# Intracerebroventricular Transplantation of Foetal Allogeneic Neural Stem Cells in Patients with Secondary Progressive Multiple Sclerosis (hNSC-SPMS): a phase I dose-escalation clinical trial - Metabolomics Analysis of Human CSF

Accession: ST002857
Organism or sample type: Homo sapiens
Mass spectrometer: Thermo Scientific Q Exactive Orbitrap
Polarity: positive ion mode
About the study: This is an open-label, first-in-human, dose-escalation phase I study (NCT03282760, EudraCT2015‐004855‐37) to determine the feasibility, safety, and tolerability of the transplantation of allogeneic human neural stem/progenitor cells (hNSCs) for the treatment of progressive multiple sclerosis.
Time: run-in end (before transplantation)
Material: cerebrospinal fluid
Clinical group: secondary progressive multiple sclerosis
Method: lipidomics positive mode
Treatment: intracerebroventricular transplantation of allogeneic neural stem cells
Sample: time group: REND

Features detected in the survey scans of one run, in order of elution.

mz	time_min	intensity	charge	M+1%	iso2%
248.9866	1.19	9.9e4	-	-	-
308.1163	1.19	9.7e4	-	-	-
438.6137	1.19	9.4e4	-	-	-
286.0089	1.19	6.3e4	-	-	-
202.1287	1.19	6.2e4	-	-	-
642.2099	1.19	5.6e4	-	-	-
184.0455	1.19	5.0e4	-	-	-
184.1333	1.19	3.8e4	-	-	-
230.0005	1.21	2.9e5	-	-	-
230.9806	1.21	2.8e5	-	-	-
284.0290	1.21	2.6e5	-	-	-
266.9978	1.21	2.6e5	-	-	-
230.9981	1.21	2.4e5	-	-	-
288.0782	1.21	2.3e5	-	-	-
267.0343	1.21	2.2e5	-	-	-
208.0312	1.21	2.2e5	-	-	-
194.0299	1.21	2.1e5	-	-	-
289.0760	1.21	2.0e5	-	-	-
472.1028	1.21	2.0e5	-	-	-
140.0018	1.21	1.9e5	-	-	-
303.0550	1.21	1.9e5	-	-	-
270.0676	1.21	1.9e5	-	-	-
271.0654	1.21	1.8e5	-	-	-
153.0033	1.21	1.8e5	-	-	-
152.0236	1.21	1.8e5	-	-	-
133.0134	1.21	1.7e5	-	-	-
192.9796	1.21	1.6e5	-	-	-
254.0140	1.21	1.6e5	-	-	-
265.0180	1.21	1.6e5	-	-	-
177.1253	1.21	1.6e5	-	-	-
170.0341	1.21	1.5e5	-	-	-
449.0494	1.21	1.4e5	-	-	-
194.0474	1.21	1.3e5	-	-	-
208.0394	1.21	1.3e5	-	-	-
308.0254	1.21	1.3e5	-	-	-
134.6396	1.21	1.3e5	-	-	-
345.1013	1.21	1.2e5	-	-	-
345.0672	1.21	9.9e4	-	-	-
433.0622	1.21	9.7e4	-	-	-
272.0473	1.21	9.2e4	-	-	-
247.0118	1.21	9.0e4	-	-	-
291.0557	1.21	8.7e4	-	-	-
447.1643	1.21	8.5e4	-	-	-
177.0434	1.21	8.3e4	-	-	-
310.0956	1.21	8.2e4	-	-	-
268.0663	1.21	7.8e4	-	-	-
273.0447	1.21	7.8e4	-	-	-
333.0848	1.21	7.7e4	-	-	-
344.0881	1.21	7.5e4	-	-	-
273.0271	1.21	7.3e4	-	-	-
176.9837	1.21	6.8e4	-	-	-
479.3193	1.21	6.3e4	-	-	-
597.2005	1.21	6.2e4	-	-	-
154.0974	1.21	5.6e4	-	-	-
461.2892	1.21	4.4e4	-	-	-
221.1174	1.21	4.2e4	-	-	-
435.0549	1.23	2.8e5	-	-	-
361.0074	1.23	2.3e5	-	-	-
382.0440	1.23	1.2e5	-	-	-
455.2533	1.23	9.2e4	-	-	-
401.0750	1.23	9.0e4	-	-	-
267.0685	1.23	8.3e4	-	-	-
237.0791	1.23	8.0e4	-	-	-
670.2181	1.23	7.7e4	-	-	-
418.1229	1.23	7.1e4	-	-	-
533.1388	1.23	6.9e4	-	-	-
397.2008	1.23	6.9e4	-	-	-
279.1479	1.23	3.9e4	-	-	-
141.9834	1.23	3.2e4	-	-	-
373.2945	1.25	2.9e5	-	-	-
390.3212	1.25	1.7e5	-	-	-
411.2503	1.25	1.3e5	-	-	-
431.3476	1.25	1.2e5	-	-	-
419.2619	1.25	5.7e4	-	-	-
241.2160	1.25	5.6e4	-	-	-
254.1276	1.25	5.4e4	-	-	-
342.0714	1.25	5.3e4	-	-	-
145.1335	1.25	4.9e4	-	-	-
521.1365	1.25	4.7e4	-	-	-
345.0848	1.25	4.1e4	-	-	-
249.0014	1.30	4.2e4	-	-	-
186.0794	1.32	2.1e5	-	-	-
596.2022	1.32	6.2e4	-	-	-
335.1252	1.32	5.3e4	-	-	-
249.1848	1.32	5.2e4	-	-	-
264.1718	1.32	4.8e4	-	-	-
251.2003	1.32	4.2e4	-	-	-
411.0093	1.32	4.0e4	-	-	-
404.9928	1.32	3.8e4	-	-	-
255.2316	1.32	3.7e4	-	-	-
260.0803	1.32	3.7e4	-	-	-
199.0754	1.32	3.6e4	-	-	-
467.2618	1.32	3.4e4	-	-	-
280.9539	1.32	3.2e4	-	-	-
286.9964	1.32	2.8e4	-	-	-
331.0047	1.32	2.7e4	-	-	-
183.1129	1.32	2.5e4	-	-	-
313.1435	1.34	5.3e4	-	-	-
575.1050	1.34	5.0e4	-	-	-
288.9920	1.34	4.3e4	-	-	-
389.0157	1.34	3.7e4	-	-	-
204.0902	1.34	2.9e4	-	-	-
556.4417	1.34	2.7e4	-	-	-
203.0876	1.34	2.7e4	-	-	-
160.1332	1.34	2.7e4	-	-	-
486.0947	1.36	1.3e5	-	-	-
326.0935	1.36	7.1e4	-	-	-
181.0145	1.36	3.4e4	-	-	-
569.1922	1.36	3.2e4	-	-	-
362.9572	1.36	3.1e4	-	-	-
540.1474	1.36	2.8e4	-	-	-
561.1296	1.36	2.8e4	-	-	-
130.1591	1.36	2.4e4	-	-	-
201.0971	1.36	2.3e4	-	-	-
496.3396	1.38	1.6e5	-	-	-
301.1406	1.38	5.1e4	-	-	-
367.0702	1.38	4.5e4	-	-	-
349.0004	1.38	4.3e4	-	-	-
218.1064	1.38	4.2e4	-	-	-
158.0488	1.38	3.4e4	-	-	-
468.3892	1.38	2.5e4	-	-	-
290.2688	1.40	4.1e4	-	-	-
262.1496	1.40	3.8e4	-	-	-
190.1437	1.40	2.4e4	-	-	-
209.1169	1.42	2.5e5	-	-	-
539.1281	1.42	1.1e5	-	-	-
209.0810	1.42	4.7e4	-	-	-
243.1190	1.42	3.2e4	-	-	-
447.0990	1.44	1.7e5	1	45	-
577.0842	1.44	1.0e5	-	-	-
251.1638	1.44	7.9e4	-	-	-
437.2727	1.44	5.0e4	-	-	-
263.1337	1.44	4.8e4	-	-	-
241.0259	1.44	2.6e4	-	-	-
521.1181	1.46	2.1e5	-	-	-
561.1103	1.46	2.0e5	1	42	-
597.1805	1.46	1.8e5	1	44	-
487.0930	1.46	1.4e5	1	40	-
465.1098	1.46	6.8e4	-	-	-
195.1228	1.46	6.4e4	-	-	-
503.0659	1.46	5.0e4	-	-	-
274.2739	1.46	4.5e4	-	-	-
230.2477	1.46	3.4e4	-	-	-
618.1008	1.49	2.2e5	-	-	-
345.1242	1.49	7.3e4	-	-	-
257.2110	1.49	6.3e4	-	-	-
413.2660	1.49	3.8e4	-	-	-
146.1539	1.49	3.7e4	-	-	-
743.2396	1.49	3.1e4	-	-	-
371.3156	1.49	3.0e4	-	-	-
153.1022	1.51	4.5e4	-	-	-
545.1199	1.55	2.7e5	1	42	-
289.0757	1.55	2.5e5	-	-	-
254.0140	1.55	1.7e5	-	-	-
208.0399	1.55	1.5e5	-	-	-
339.0927	1.55	1.4e5	-	-	-
523.0683	1.55	1.3e5	-	-	-
579.0702	1.55	1.3e5	-	-	-
509.0928	1.55	1.2e5	-	-	-
234.0068	1.55	1.1e5	-	-	-
497.1704	1.55	9.7e4	-	-	-
291.0380	1.55	8.3e4	-	-	-
536.2196	1.55	8.3e4	-	-	-
185.0857	1.55	8.3e4	-	-	-
415.0719	1.55	7.9e4	-	-	-
147.0625	1.55	7.5e4	-	-	-
286.0088	1.55	7.4e4	-	-	-
194.0298	1.57	3.0e5	-	-	-
303.0547	1.57	3.0e5	-	-	-
152.0236	1.57	3.0e5	-	-	-
252.0347	1.57	2.9e5	-	-	-
153.0033	1.57	2.7e5	-	-	-
230.9981	1.57	2.7e5	-	-	-
288.0783	1.57	2.6e5	-	-	-
133.0132	1.57	2.6e5	-	-	-
177.1254	1.57	2.5e5	-	-	-
193.0501	1.57	2.4e5	-	-	-
268.0885	1.57	2.3e5	-	-	-
230.9806	1.57	2.3e5	-	-	-
192.9798	1.57	2.3e5	-	-	-
253.0162	1.57	2.2e5	-	-	-
125.1003	1.57	2.2e5	-	-	-
134.6396	1.57	2.1e5	-	-	-
345.0673	1.57	2.1e5	-	-	-
153.0208	1.57	2.1e5	-	-	-
473.0991	1.57	2.1e5	-	-	-
270.0677	1.57	1.9e5	-	-	-
235.1178	1.57	1.9e5	-	-	-
255.1076	1.57	1.9e5	-	-	-
308.0256	1.57	1.8e5	-	-	-
359.0630	1.57	1.7e5	-	-	-
253.9964	1.57	1.7e5	-	-	-
291.0559	1.57	1.6e5	-	-	-
290.0582	1.57	1.6e5	-	-	-
491.1438	1.57	1.6e5	-	-	-
271.0656	1.57	1.5e5	-	-	-
339.2888	1.57	1.4e5	-	-	-
295.1753	1.57	1.4e5	-	-	-
327.1468	1.57	1.4e5	-	-	-
171.0313	1.57	1.3e5	-	-	-
194.0704	1.57	1.3e5	-	-	-
178.4752	1.57	1.2e5	-	-	-
248.9877	1.57	1.2e5	-	-	-
327.0563	1.57	1.2e5	-	-	-
272.0478	1.57	1.2e5	-	-	-
438.6133	1.57	1.2e5	-	-	-
370.8988	1.57	1.1e5	-	-	-
401.1660	1.57	1.1e5	-	-	-
177.1017	1.57	9.9e4	-	-	-
273.0272	1.57	9.2e4	-	-	-
206.0441	1.57	9.1e4	-	-	-
268.0662	1.57	9.1e4	-	-	-
247.0119	1.57	8.9e4	-	-	-
176.9849	1.57	8.7e4	-	-	-
143.0551	1.57	8.7e4	-	-	-
268.0341	1.57	7.9e4	-	-	-
526.3161	1.57	7.6e4	-	-	-
333.0850	1.57	7.5e4	-	-	-
382.1349	1.57	6.8e4	-	-	-
150.7312	1.57	6.5e4	-	-	-
254.1274	1.57	6.0e4	-	-	-
434.0633	1.57	5.1e4	-	-	-
357.0500	1.59	2.9e5	1	26	-
472.1027	1.59	2.2e5	-	-	-
487.0792	1.59	1.8e5	-	-	-
345.1020	1.59	1.3e5	-	-	-
265.2522	1.59	9.1e4	-	-	-
345.0846	1.59	7.5e4	-	-	-
396.0698	1.59	6.8e4	-	-	-
435.0545	1.61	2.2e5	-	-	-
344.0878	1.61	1.7e5	-	-	-
308.1163	1.61	9.8e4	-	-	-
169.1698	1.61	7.5e4	-	-	-
273.0449	1.61	7.5e4	-	-	-
373.2944	1.63	3.0e5	1	28	-
382.0438	1.63	2.1e5	-	-	-
448.1848	1.63	1.9e5	-	-	-
361.0073	1.63	1.8e5	-	-	-
390.3209	1.63	1.7e5	-	-	-
397.2925	1.63	1.3e5	-	-	-
473.0812	1.63	1.3e5	-	-	-
466.1041	1.63	1.3e5	-	-	-
238.0783	1.63	1.3e5	-	-	-
239.0759	1.63	1.2e5	-	-	-
431.3476	1.63	1.1e5	-	-	-
533.1389	1.63	1.1e5	-	-	-
411.2502	1.63	1.0e5	-	-	-
326.9653	1.63	9.9e4	-	-	-
419.0854	1.63	9.0e4	-	-	-
384.0235	1.63	7.2e4	-	-	-
489.0571	1.63	6.9e4	-	-	-
671.2181	1.63	5.8e4	-	-	-
437.2721	1.63	5.5e4	-	-	-
283.2629	1.63	5.3e4	-	-	-
218.0322	1.63	4.4e4	-	-	-
589.3271	1.65	1.5e5	-	-	-
471.0602	1.65	1.3e5	-	-	-
531.2733	1.65	1.0e5	-	-	-
450.0789	1.65	8.8e4	-	-	-
451.0758	1.65	6.5e4	-	-	-
203.0764	1.65	4.0e4	-	-	-
158.1175	1.67	6.8e4	-	-	-
155.1542	1.67	6.4e4	-	-	-
265.1677	1.67	4.8e4	-	-	-
352.3209	1.67	3.9e4	-	-	-
185.0822	1.69	1.6e5	-	-	-
344.9844	1.69	4.5e4	-	-	-
277.1759	1.69	4.0e4	-	-	-
146.1538	1.69	3.7e4	-	-	-
387.3101	1.71	2.0e5	-	-	-
613.1459	1.71	8.7e4	-	-	-
614.1451	1.71	6.4e4	-	-	-
227.1061	1.71	5.9e4	-	-	-
264.1717	1.71	5.0e4	-	-	-
169.1335	1.71	3.9e4	-	-	-
635.1284	1.73	2.7e5	-	-	-
447.0997	1.73	1.7e5	-	-	-
595.1364	1.73	1.7e5	1	53	-
583.1542	1.73	1.6e5	-	-	-
337.0750	1.73	1.1e5	-	-	-
652.1033	1.73	8.5e4	-	-	-
263.1338	1.73	5.0e4	-	-	-
241.0358	1.73	4.5e4	-	-	-
209.1280	1.73	3.8e4	-	-	-
651.1019	1.75	9.3e4	-	-	-
542.1027	1.75	8.3e4	-	-	-
341.3052	1.75	7.1e4	-	-	-
299.2578	1.75	6.3e4	-	-	-
468.3895	1.75	5.4e4	-	-	-
210.1202	1.75	4.2e4	-	-	-
743.2385	1.75	3.6e4	-	-	-
496.3401	1.77	1.7e5	-	-	-
561.1109	1.77	1.4e5	1	45	-
539.1280	1.77	1.2e5	-	-	-
597.1802	1.77	1.1e5	-	-	-
218.0700	1.77	7.8e4	-	-	-
423.2140	1.77	5.4e4	-	-	-
418.2219	1.77	4.8e4	-	-	-
222.0550	1.77	3.6e4	-	-	-
521.1177	1.79	2.9e5	1	46	-
413.2752	1.79	2.7e5	-	-	-
448.0996	1.79	7.5e4	-	-	-
185.1283	1.79	4.2e4	-	-	-
354.2843	1.81	2.3e5	-	-	-
248.9879	1.81	1.1e5	-	-	-
632.1907	1.81	7.3e4	-	-	-
269.2473	1.81	6.9e4	-	-	-
269.2111	1.81	6.7e4	-	-	-
424.3636	1.81	6.6e4	-	-	-
125.1002	1.83	2.9e5	-	-	-
329.0355	1.83	1.6e5	-	-	-
268.9956	1.83	1.4e5	-	-	-
522.3555	1.83	1.3e5	-	-	-
325.0219	1.83	1.2e5	-	-	-
371.9026	1.83	9.8e4	-	-	-
526.4318	1.83	9.5e4	-	-	-
221.0843	1.83	8.6e4	-	-	-
146.1175	1.83	7.1e4	-	-	-
642.2093	1.83	6.8e4	-	-	-
401.1666	1.85	1.0e5	-	-	-
148.0647	1.85	7.0e4	-	-	-
336.3259	1.85	5.4e4	-	-	-
285.2421	1.87	2.9e5	-	-	-
422.1335	1.87	2.3e5	-	-	-
704.2114	1.87	1.6e5	-	-	-
303.2528	1.87	1.4e5	-	-	-
482.4043	1.87	1.0e5	-	-	-
211.1440	1.87	7.5e4	-	-	-
230.0006	1.89	3.0e5	-	-	-
252.1482	1.89	2.9e5	-	-	-
287.0966	1.89	2.9e5	-	-	-
303.0546	1.89	2.8e5	-	-	-
288.0788	1.89	2.7e5	-	-	-
171.0139	1.89	2.5e5	-	-	-
192.9798	1.89	2.2e5	-	-	-
177.1248	1.89	2.2e5	-	-	-
285.0444	1.89	2.2e5	-	-	-
265.0182	1.89	2.1e5	-	-	-
230.9981	1.89	1.9e5	-	-	-
270.0684	1.89	1.9e5	-	-	-
308.0256	1.89	1.9e5	-	-	-
193.0502	1.89	1.8e5	-	-	-
268.0892	1.89	1.8e5	-	-	-
153.0033	1.89	1.8e5	-	-	-
230.9805	1.89	1.8e5	-	-	-
134.6392	1.89	1.8e5	-	-	-
152.0235	1.89	1.8e5	-	-	-
147.0624	1.89	1.7e5	-	-	-
295.1751	1.89	1.6e5	-	-	-
253.0165	1.89	1.5e5	-	-	-
291.0556	1.89	1.5e5	-	-	-
462.8507	1.89	1.3e5	-	-	-
235.1178	1.89	1.3e5	-	-	-
253.9964	1.89	1.2e5	-	-	-
178.4752	1.89	1.1e5	-	-	-
286.0090	1.89	1.1e5	-	-	-
158.9724	1.89	8.6e4	-	-	-
159.0327	1.89	8.4e4	-	-	-
234.0065	1.89	8.2e4	-	-	-
383.0440	1.89	7.3e4	-	-	-
197.1283	1.89	6.4e4	-	-	-
279.1478	1.89	6.3e4	-	-	-
133.0134	1.91	2.5e5	-	-	-
289.0760	1.91	2.2e5	-	-	-
285.0268	1.91	2.1e5	-	-	-
371.2962	1.91	1.9e5	-	-	-
252.0348	1.91	1.9e5	-	-	-
520.0486	1.91	1.8e5	-	-	-
170.0341	1.91	1.5e5	-	-	-
538.1971	1.91	1.3e5	-	-	-
463.4032	1.91	1.2e5	-	-	-
342.0542	1.91	1.1e5	-	-	-
194.0299	1.91	1.1e5	-	-	-
375.0770	1.91	1.0e5	-	-	-
272.0474	1.91	9.9e4	-	-	-
228.1594	1.91	9.5e4	-	-	-
153.0208	1.91	9.3e4	-	-	-
438.6130	1.91	9.3e4	-	-	-
522.2042	1.93	2.8e5	-	-	-
239.0760	1.93	1.4e5	-	-	-
545.0800	1.93	9.3e4	-	-	-
536.2198	1.93	8.8e4	-	-	-
745.2182	1.95	2.9e5	1	71	53
706.1895	1.95	2.5e5	-	-	-
709.1480	1.95	2.0e5	1	53	61
725.1209	1.95	1.1e5	-	-	-
357.2998	1.95	1.1e5	-	-	-
169.1697	1.95	9.8e4	-	-	-
401.0754	1.98	3.0e5	1	22	-
448.0996	1.98	2.6e5	-	-	-
561.0971	1.98	2.6e5	-	-	-
547.1180	1.98	2.5e5	1	41	-
382.0437	1.98	2.3e5	-	-	-
523.0690	1.98	2.3e5	-	-	-
324.9860	1.98	1.5e5	-	-	-
579.0720	1.98	1.3e5	-	-	-
228.1957	1.98	9.4e4	-	-	-
343.0134	1.98	8.9e4	-	-	-
438.3787	1.98	8.2e4	-	-	-
169.1334	1.98	5.4e4	-	-	-
